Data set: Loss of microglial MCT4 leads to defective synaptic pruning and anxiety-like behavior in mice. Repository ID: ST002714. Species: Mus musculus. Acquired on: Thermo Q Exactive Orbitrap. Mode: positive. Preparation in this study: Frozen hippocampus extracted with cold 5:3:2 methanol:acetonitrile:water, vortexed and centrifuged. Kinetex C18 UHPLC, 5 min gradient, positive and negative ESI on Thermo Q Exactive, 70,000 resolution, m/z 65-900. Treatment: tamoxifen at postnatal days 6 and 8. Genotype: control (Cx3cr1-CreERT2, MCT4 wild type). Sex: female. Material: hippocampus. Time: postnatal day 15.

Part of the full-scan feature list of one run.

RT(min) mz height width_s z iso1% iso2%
2.37 862.630 2.1e3 7 - - -
2.37 620.393 2.0e3 5 - - -
2.37 796.527 2.0e3 6 - - -
2.37 282.279 1.8e3 6 - - -
2.37 89.729 1.8e3 4 - - -
2.38 777.563 1.1e4 7 - - -
2.38 799.544 7.6e3 7 - - -
2.38 258.900 7.4e3 4 - - -
2.38 634.453 7.0e3 2 - - -
2.38 274.873 6.9e3 4 - - -
2.38 173.079 5.9e3 6 - - -
2.38 261.243 5.0e3 3 - - -
2.38 124.923 3.3e3 9 - - -
2.38 342.861 2.6e3 7 - - -
2.38 850.557 2.5e3 5 - - -
2.38 290.847 2.4e3 5 - - -
2.38 326.887 2.4e3 13 - - -
2.38 233.079 2.3e3 14 - - -
2.38 429.270 2.1e3 6 - - -
2.39 103.955 2.2e4 3 - - -
2.39 122.925 2.1e4 3 - - -
2.39 590.426 5.8e3 2 - - -
2.39 304.300 4.2e3 8 - - -
2.39 118.086 4.1e3 3 - - -
2.39 152.022 3.9e3 4 - - -
2.39 189.053 3.6e3 8 - - -
2.39 787.547 2.5e3 6 - - -
2.39 503.297 2.0e3 4 - - -
2.39 184.112 1.9e3 16 - - -
2.39 87.622 1.7e3 18 - - -
2.40 146.981 3.0e5 5 1 5 -
2.40 101.071 2.8e5 8 - - -
2.40 105.042 1.9e5 3 1 4 -
2.40 104.107 4.0e4 3 1 6 -
2.40 114.066 3.8e4 3 1 4 -
2.40 69.045 3.5e4 6 - - -
2.40 86.096 3.0e4 3 - - -
2.40 74.071 2.6e4 3 - - -
2.40 79.990 2.3e4 3 - - -
2.40 111.020 1.9e4 12 - - -
2.40 90.977 1.7e4 3 - - -
2.40 84.057 1.7e4 5 - - -
2.40 102.091 9.9e3 3 - - -
2.40 796.585 7.7e3 7 - - -
2.40 838.631 7.3e3 7 - - -
2.40 546.400 7.3e3 2 - - -
2.40 278.248 6.1e3 3 - - -
2.40 84.284 5.8e3 3 - - -
2.40 145.979 4.6e3 6 - - -
2.40 100.112 4.0e3 8 - - -
2.40 230.248 3.7e3 9 - - -
2.40 85.393 3.6e3 4 - - -
2.40 779.577 3.6e3 10 - - -
2.40 94.065 3.3e3 3 - - -
2.40 120.081 2.0e3 8 - - -
2.40 354.319 2.0e3 8 - - -
2.40 783.071 1.9e3 5 - - -
2.40 110.022 1.9e3 4 - - -
2.40 234.170 1.7e3 4 - - -
2.40 151.131 1.7e3 5 - - -
2.40 84.508 3.7e4 11 - - -
2.40 789.620 1.9e4 8 - - -
2.40 752.559 1.8e4 8 - - -
2.40 84.619 1.7e4 11 - - -
2.40 724.528 1.3e4 7 - - -
2.40 90.065 1.1e4 7 - - -
2.40 87.062 8.1e3 11 - - -
2.40 327.272 7.2e3 6 - - -
2.40 398.327 6.8e3 11 - - -
2.40 708.545 6.7e3 7 - - -
2.40 458.348 6.3e3 2 - - -
2.40 502.374 6.1e3 2 - - -
2.40 90.177 5.6e3 9 - - -
2.40 89.841 5.4e3 8 - - -
2.40 650.440 4.8e3 11 - - -
2.40 760.514 4.7e3 10 - - -
2.40 732.609 4.4e3 9 - - -
2.40 359.241 4.2e3 4 - - -
2.40 81.617 4.1e3 8 - - -
2.40 705.527 4.0e3 5 - - -
2.40 770.511 4.0e3 6 - - -
2.40 131.035 3.9e3 8 - - -
2.40 84.731 3.7e3 8 - - -
2.40 860.615 3.4e3 7 - - -
2.40 651.443 3.3e3 13 - - -
2.40 78.503 3.2e3 4 - - -
2.40 224.989 3.0e3 6 - - -
2.40 92.732 2.8e3 8 - - -
2.40 133.530 2.7e3 2 - - -
2.40 100.076 2.6e3 6 - - -
2.40 89.953 2.5e3 3 - - -
2.40 397.325 2.5e3 11 - - -
2.40 174.938 2.4e3 8 - - -
2.40 87.174 2.3e3 5 - - -
2.40 748.579 2.3e3 4 - - -
2.40 302.306 2.3e3 8 - - -
2.40 206.886 2.3e3 13 - - -
2.40 719.578 2.2e3 8 - - -
2.40 85.505 1.7e3 10 - - -
2.40 92.843 1.7e3 18 - - -
